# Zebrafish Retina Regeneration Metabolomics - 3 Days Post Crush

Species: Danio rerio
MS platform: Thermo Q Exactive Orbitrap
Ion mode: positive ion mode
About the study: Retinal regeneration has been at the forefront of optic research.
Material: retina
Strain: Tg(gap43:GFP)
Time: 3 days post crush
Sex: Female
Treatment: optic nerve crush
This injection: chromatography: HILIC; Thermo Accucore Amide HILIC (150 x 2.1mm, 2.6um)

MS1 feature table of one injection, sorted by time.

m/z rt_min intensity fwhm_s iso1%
194.092 6.55 4.3e5 5 -
87.721 6.55 1.8e5 8 -
87.721 6.55 1.6e5 10 -
74.024 6.57 2.4e5 12 -
322.295 6.57 1.6e5 31 -
246.156 6.57 1.5e5 7 -
213.084 6.59 1.7e6 10 -
174.076 6.59 3.9e5 7 -
304.161 6.59 3.7e5 4 -
407.110 6.59 3.2e5 9 -
128.071 6.59 1.8e5 12 -
325.112 6.61 2.8e6 5 -
158.117 6.61 2.7e6 7 9
499.079 6.61 2.6e6 5 13
342.139 6.61 6.9e5 4 -
173.092 6.61 5.7e5 8 -
157.097 6.61 5.5e5 5 -
115.087 6.61 4.9e5 4 -
232.129 6.61 4.8e5 4 -
158.081 6.61 4.5e5 5 -
485.064 6.61 4.4e5 6 -
147.096 6.61 3.5e5 8 -
147.056 6.61 2.6e5 7 -
381.079 6.62 3.2e6 6 13
357.133 6.62 2.0e6 7 17
152.074 6.62 1.7e6 5 -
131.047 6.62 1.1e6 9 -
171.076 6.62 5.6e5 9 -
451.176 6.62 4.3e5 4 -
515.053 6.62 2.5e5 9 -
333.192 6.62 2.4e5 6 -
106.050 6.64 3.5e6 8 -
130.052 6.64 2.3e6 6 15
129.066 6.64 8.5e5 8 -
219.134 6.64 7.5e5 8 -
458.257 6.64 6.2e5 5 80
533.156 6.64 4.3e5 6 -
205.118 6.64 4.2e5 6 -
88.040 6.64 3.6e5 12 -
205.100 6.64 2.1e5 23 -
172.133 6.64 1.6e5 8 -
310.176 6.66 2.7e6 8 16
79.022 6.66 1.4e6 14 -
91.050 6.66 1.1e6 8 -
286.151 6.66 4.8e5 5 -
108.057 6.66 3.9e5 8 -
214.127 6.66 2.4e5 16 -
190.118 6.66 2.4e5 5 -
85.053 6.66 2.4e5 7 -
266.111 6.66 1.7e5 6 -
178.159 6.66 1.7e5 19 -
371.047 6.66 1.5e5 6 -
70.066 6.66 1.5e5 7 -
401.214 6.68 1.3e6 5 16
133.080 6.68 1.2e6 16 -
337.109 6.68 1.1e6 6 -
325.014 6.68 7.6e5 8 -
413.177 6.68 6.6e5 4 -
303.033 6.68 4.4e5 7 -
359.091 6.68 4.0e5 7 -
227.100 6.68 3.6e5 5 -
168.006 6.68 1.6e5 7 -
477.161 6.68 1.5e5 5 -
293.084 6.69 1.3e6 4 -
315.127 6.69 1.2e6 7 14
252.170 6.69 5.8e5 5 -
207.014 6.69 3.7e5 8 -
437.007 6.69 3.2e5 12 -
343.161 6.69 2.9e5 6 -
458.989 6.69 2.7e5 5 -
493.065 6.69 1.9e5 7 -
422.991 6.69 1.9e5 5 -
248.113 6.69 1.6e5 10 -
213.123 6.71 2.1e6 13 -
225.134 6.71 2.1e6 6 11
400.132 6.71 1.6e6 4 -
263.160 6.71 1.1e6 5 -
272.143 6.71 9.9e5 10 -
266.123 6.71 9.7e5 12 16
170.055 6.71 6.8e5 8 -
352.161 6.71 5.7e5 5 -
331.092 6.71 4.6e5 8 -
167.022 6.71 4.3e5 9 -
378.150 6.71 4.2e5 3 -
270.144 6.71 3.2e5 20 -
303.202 6.71 1.8e5 8 -
316.150 6.71 1.6e5 5 -
465.066 6.71 1.6e5 5 -
103.956 6.71 1.5e5 17 -
183.074 6.71 1.5e5 7 -
161.128 6.73 2.0e6 6 -
158.117 6.73 1.9e6 5 -
203.052 6.73 1.8e6 4 -
294.181 6.73 1.5e6 6 17
322.187 6.73 1.0e6 7 17
144.982 6.73 7.5e5 17 -
220.069 6.73 5.4e5 6 -
314.171 6.73 5.0e5 10 -
246.145 6.73 4.1e5 7 -
336.152 6.73 2.2e5 4 -
124.037 6.73 2.0e5 5 -
188.128 6.73 1.9e5 43 -
156.138 6.73 1.5e5 84 -
347.203 6.75 9.8e5 6 17
154.059 6.75 4.5e5 6 -
206.055 6.75 4.1e5 12 -
294.144 6.75 2.5e5 5 -
181.139 6.75 2.5e5 21 -
225.084 6.75 2.5e5 12 -
202.068 6.75 2.3e5 4 -
310.999 6.75 2.2e5 7 -
239.089 6.75 1.6e5 4 -
288.203 6.76 3.2e6 6 12
319.140 6.76 8.1e5 10 -
226.155 6.76 7.6e5 7 -
146.980 6.76 3.7e5 32 -
89.108 6.76 1.8e5 34 -
101.071 6.78 1.8e6 5 -
450.222 6.78 9.0e5 6 58
156.964 6.78 4.8e5 7 -
395.149 6.78 4.3e5 6 -
287.117 6.78 1.9e5 13 -
332.075 6.78 1.9e5 9 -
122.097 6.80 3.6e6 15 -
161.092 6.80 2.5e6 8 7
156.077 6.80 2.0e6 22 7
361.182 6.80 1.5e6 4 15
144.065 6.80 1.0e6 8 -
361.059 6.80 8.1e5 4 -
572.376 6.80 6.8e5 6 25
245.113 6.80 6.7e5 7 -
186.016 6.80 6.4e5 4 -
276.155 6.80 5.9e5 4 -
70.066 6.80 5.9e5 4 -
325.998 6.80 5.3e5 4 -
177.024 6.80 4.9e5 5 -
173.092 6.80 4.8e5 18 -
284.160 6.80 4.8e5 9 -
311.983 6.80 3.7e5 4 -
199.082 6.80 3.2e5 5 -
321.165 6.80 2.9e5 9 -
157.170 6.80 2.8e5 8 -
142.948 6.80 2.7e5 5 -
393.119 6.80 2.5e5 9 -
290.001 6.80 1.8e5 4 -
228.098 6.80 1.5e5 12 -
221.113 6.82 2.9e6 5 8
113.071 6.82 2.9e6 6 6
233.113 6.82 2.1e6 5 -
377.145 6.82 2.0e6 5 -
149.057 6.82 1.6e6 6 -
199.088 6.82 1.5e6 5 -
203.102 6.82 1.5e6 6 -
131.034 6.82 1.4e6 6 -
116.071 6.82 1.3e6 12 -
188.035 6.82 9.7e5 5 -
149.067 6.82 6.5e5 6 -
243.095 6.82 5.4e5 4 -
333.060 6.82 4.9e5 6 -
85.029 6.82 4.2e5 5 -
160.073 6.82 3.3e5 7 -
344.134 6.82 2.9e5 4 -
171.017 6.82 2.8e5 5 -
190.118 6.82 2.8e5 5 -
376.142 6.82 2.7e5 7 -
227.139 6.82 2.4e5 15 -
359.240 6.82 2.3e5 5 -
75.032 6.82 2.2e5 19 -
260.106 6.82 2.1e5 9 -
413.202 6.82 1.8e5 5 -
177.109 6.82 1.6e5 6 -
231.097 6.83 2.2e6 5 12
115.087 6.83 9.2e5 7 -
177.100 6.83 7.2e5 7 -
152.071 6.83 6.6e5 31 -
87.056 6.83 5.5e5 13 -
116.034 6.83 5.2e5 8 -
164.092 6.83 4.9e5 31 -
158.092 6.83 3.6e5 6 -
377.203 6.83 3.3e5 4 -
74.024 6.83 2.9e5 8 -
270.106 6.83 2.7e5 9 -
302.134 6.83 1.9e5 8 -
262.050 6.83 1.6e5 6 -
172.106 6.83 1.5e5 17 -
127.123 6.85 3.2e6 7 5
148.080 6.85 2.4e6 6 -
486.768 6.85 1.8e6 4 46
453.100 6.85 1.7e6 3 -
260.027 6.85 1.6e6 4 -
254.019 6.85 1.6e6 3 -
171.070 6.85 1.0e6 8 -
195.003 6.85 8.2e5 4 -
199.069 6.85 6.6e5 6 -
183.113 6.85 4.6e5 9 -
248.124 6.85 4.3e5 7 -
186.162 6.85 3.7e5 10 -
148.055 6.85 3.6e5 8 -
149.027 6.85 2.9e5 6 -
214.118 6.85 1.9e5 4 -
224.113 6.85 1.7e5 10 -
206.139 6.85 1.6e5 122 -
212.176 6.85 1.6e5 7 -
177.087 6.87 3.5e6 5 6
218.113 6.87 2.7e6 5 10
198.052 6.87 2.5e6 5 -
431.119 6.87 1.6e6 4 -
585.108 6.87 1.0e6 5 -
84.081 6.87 7.9e5 9 -
200.103 6.87 7.1e5 4 -
584.205 6.87 5.5e5 5 -
373.208 6.87 4.3e5 5 -
606.187 6.87 4.3e5 6 -
380.112 6.87 3.6e5 4 -
322.106 6.87 3.5e5 5 -
227.102 6.87 3.0e5 23 -
112.087 6.87 2.7e5 6 -
403.193 6.87 2.6e5 4 -
250.085 6.87 2.5e5 5 -
269.076 6.87 2.4e5 5 -
98.984 6.87 2.0e5 7 -
306.195 6.87 1.9e5 29 -
155.070 6.87 1.6e5 64 -
247.227 6.87 1.6e5 41 -
283.140 6.89 1.5e6 5 13
136.061 6.89 1.3e6 4 -
306.167 6.89 1.2e6 21 18
433.204 6.89 5.0e5 4 -
218.150 6.89 3.7e5 5 -
563.126 6.89 3.6e5 4 -
607.089 6.89 3.6e5 5 -
142.097 6.89 3.1e5 8 -
97.029 6.89 2.4e5 4 -
402.245 6.89 1.8e5 5 -
132.066 6.89 1.6e5 36 -
200.049 6.90 1.7e6 22 -
260.197 6.90 1.6e6 5 13
203.061 6.90 1.1e6 8 -
717.115 6.90 8.0e5 7 22
203.064 6.90 7.5e5 9 -
349.067 6.90 7.2e5 12 -
128.040 6.90 5.6e5 9 -
127.032 6.90 5.1e5 13 -
185.038 6.90 3.0e5 6 -
141.048 6.90 2.7e5 6 -
323.181 6.90 2.7e5 5 -
251.139 6.90 2.2e5 6 -
539.087 6.90 1.5e5 4 -
370.052 6.92 3.6e6 8 11
135.102 6.92 2.7e6 47 -
229.129 6.92 1.4e6 6 -
244.129 6.92 1.0e6 5 10
269.160 6.92 9.7e5 6 14
695.133 6.92 7.9e5 7 20
392.034 6.92 5.8e5 6 -
739.096 6.92 3.0e5 4 -
156.059 6.92 2.4e5 14 -
372.190 6.92 2.1e5 9 -
185.169 6.92 1.8e5 9 -
219.097 6.94 2.8e6 5 9
201.087 6.94 1.3e6 8 12
204.098 6.94 6.6e5 8 -
241.079 6.94 4.7e5 4 -
220.071 6.94 4.7e5 5 -
369.188 6.94 2.7e5 4 -
139.015 6.94 2.2e5 6 -
367.056 6.94 2.0e5 5 -
372.734 6.94 1.5e5 5 -
542.066 6.95 5.4e5 5 -
294.181 6.95 3.4e5 6 -
220.081 6.95 2.6e5 5 -
361.171 6.95 2.4e5 4 -
564.047 6.95 2.1e5 4 -
195.003 6.97 1.2e6 6 -
98.985 6.97 1.0e6 14 -
261.144 6.97 7.7e5 5 -
347.025 6.97 4.4e5 9 -
97.029 6.97 4.0e5 9 -
216.985 6.97 3.6e5 7 -
300.155 6.97 2.6e5 12 -
344.090 6.97 2.1e5 10 -
694.088 6.97 2.0e5 5 -
173.021 6.99 2.9e6 12 3
325.043 6.99 1.1e6 10 11
388.193 6.99 6.8e5 5 -
149.060 6.99 5.7e5 22 -
236.149 6.99 5.2e5 6 -
407.228 6.99 2.2e5 10 -
186.087 7.01 5.3e5 5 -
349.171 7.01 4.6e5 5 -
446.224 7.01 4.2e5 6 -
333.176 7.01 2.7e5 5 -
268.140 7.01 2.3e5 8 -
172.144 7.01 2.2e5 9 -
404.706 7.01 1.9e5 4 -
123.079 7.01 1.9e5 6 -
293.170 7.01 1.9e5 4 -
266.160 7.01 1.5e5 4 -
179.048 7.02 2.3e6 7 -
84.045 7.02 1.1e6 10 -
312.116 7.02 9.8e5 6 13
346.047 7.02 7.4e5 6 11
233.059 7.02 5.9e5 9 -
309.088 7.02 5.7e5 8 -
615.174 7.02 3.2e5 4 -
677.136 7.02 3.2e5 5 -
216.080 7.02 3.1e5 21 -
366.136 7.02 3.1e5 6 -
162.022 7.02 2.9e5 8 -
637.156 7.02 2.4e5 4 -
699.118 7.02 1.8e5 5 -
384.151 7.02 1.5e5 4 -
341.182 7.02 1.5e5 16 -
79.022 7.04 1.4e6 32 -
249.108 7.04 1.2e6 6 -
251.069 7.04 9.2e5 7 10
309.090 7.04 5.0e5 8 -
352.055 7.04 4.5e5 7 -
76.022 7.04 4.3e5 8 -
524.068 7.04 2.5e5 6 -
77.022 7.04 1.9e5 8 -
659.138 7.04 1.8e5 5 -
655.153 7.04 1.7e5 4 -
223.108 7.04 1.6e5 6 -
76.021 7.04 1.6e5 7 -
248.124 7.06 2.9e6 5 10
169.097 7.06 2.1e6 24 9
172.072 7.06 1.6e6 10 7
230.113 7.06 7.5e5 5 -
308.098 7.06 3.3e5 8 -
255.145 7.06 2.6e5 10 -
242.105 7.06 2.3e5 4 -
440.177 7.06 1.9e5 4 -
305.228 7.08 3.6e5 6 -
218.113 7.09 2.2e6 5 9
365.218 7.09 5.0e5 5 -
656.138 7.09 4.8e5 5 -
389.177 7.09 4.2e5 4 -
228.171 7.09 3.8e5 7 -
678.120 7.09 2.5e5 5 -
189.087 7.09 1.9e5 6 -
329.156 7.09 1.5e5 4 -
207.097 7.11 2.1e6 6 9
261.144 7.11 4.0e5 6 -
696.117 7.11 3.5e5 7 -
275.135 7.11 2.2e5 5 -
718.099 7.11 1.9e5 8 -
270.100 7.13 2.2e6 6 11
338.182 7.13 7.7e5 6 17
697.101 7.13 5.9e5 8 24
325.106 7.13 1.9e5 7 -
319.140 7.13 1.7e5 8 -
288.065 7.15 9.4e5 10 11
205.082 7.15 6.0e5 6 -
204.098 7.15 5.7e5 9 -
719.083 7.15 3.8e5 8 27
160.060 7.15 1.9e5 9 -
180.087 7.15 1.7e5 15 -
741.065 7.15 1.6e5 7 -
371.036 7.16 2.3e6 12 12
265.085 7.16 1.8e6 7 12
247.129 7.16 8.8e5 6 -
231.097 7.16 7.1e5 6 -
270.108 7.16 7.0e5 6 -
219.097 7.16 5.9e5 8 -
568.184 7.16 4.4e5 4 -
277.150 7.16 1.6e5 4 -
163.071 7.18 7.5e5 6 -
238.038 7.18 3.3e5 7 -
260.197 7.18 3.0e5 7 -
393.018 7.18 2.4e5 12 -
147.022 7.18 2.1e5 19 -
255.064 7.20 8.0e5 5 -
229.118 7.20 6.3e5 16 12
287.117 7.20 3.3e5 6 -
490.995 7.20 3.1e5 12 -
277.046 7.20 2.4e5 5 -
319.150 7.20 2.0e5 4 -
266.123 7.20 1.9e5 9 -
215.066 7.22 4.6e5 4 -
306.159 7.22 2.6e5 12 -
320.698 7.22 2.1e5 6 -
226.084 7.22 1.6e5 8 -
276.119 7.23 3.3e6 4 11
361.171 7.23 5.9e5 5 -
253.008 7.23 4.9e5 7 -
347.145 7.23 4.7e5 5 -
199.071 7.23 4.4e5 4 -
252.144 7.23 3.3e5 6 -
441.155 7.23 3.2e5 6 19
134.027 7.23 3.1e5 22 -
283.140 7.23 2.4e5 10 -
316.176 7.23 2.2e5 9 33
357.213 7.23 1.5e5 9 -
277.103 7.25 2.4e6 4 -
290.080 7.25 1.6e6 4 11
259.092 7.25 1.1e6 4 11
344.058 7.25 8.2e5 9 13
251.124 7.25 4.1e5 9 -
257.113 7.25 2.5e5 5 -
